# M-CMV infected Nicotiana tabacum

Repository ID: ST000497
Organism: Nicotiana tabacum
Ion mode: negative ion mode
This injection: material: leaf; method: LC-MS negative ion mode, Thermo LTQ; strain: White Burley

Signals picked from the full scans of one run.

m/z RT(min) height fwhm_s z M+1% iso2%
521.3 2.99 7.7e2 5 - - -
506.3 2.99 2.2e3 2 - - -
499.3 2.99 1.2e3 2 - - -
856.3 2.99 1.1e3 6 1 43 -
508.2 2.99 7.6e2 4 - - -
144.2 3.00 3.7e3 34 - - -
293.2 3.00 2.9e3 2 1 22 -
554.8 3.00 1.9e3 2 - - -
204.2 3.00 7.7e2 14 - - -
589.4 3.00 7.2e2 3 - - -
557.5 3.00 7.2e2 10 - - -
286.1 3.01 9.5e2 2 - - -
855.6 3.01 7.8e2 3 - - -
331.1 3.02 4.5e3 2 1 21 17
458.3 3.02 9.3e2 2 - - -
573.1 3.02 8.5e2 5 - - -
385.3 3.03 3.4e3 2 - - -
250.3 3.03 3.2e3 4 - - -
449.2 3.03 1.5e3 7 - - -
577.0 3.03 1.1e3 3 - - -
716.3 3.04 3.7e3 2 - - -
375.3 3.04 2.3e3 2 1 33 -
341.1 3.04 2.0e3 2 - - -
206.4 3.04 2.0e3 3 - - -
259.0 3.04 1.2e3 13 - - -
330.2 3.04 8.3e2 9 - - -
413.2 3.04 7.9e2 3 - - -
666.4 3.04 7.5e2 6 - - -
430.8 3.04 7.5e2 5 - - -
374.7 3.04 4.5e3 3 - - -
477.3 3.04 3.4e3 2 - - -
397.2 3.04 1.4e3 2 - - -
287.1 3.04 1.1e3 3 - - -
339.1 3.04 7.3e2 4 - - -
411.3 3.04 7.2e2 6 - - -
357.3 3.05 2.4e3 3 1 32 -
340.6 3.05 7.1e2 4 - - -
620.9 3.05 7.1e2 4 - - -
267.0 3.06 1.2e3 5 - - -
366.4 3.06 1.2e3 3 - - -
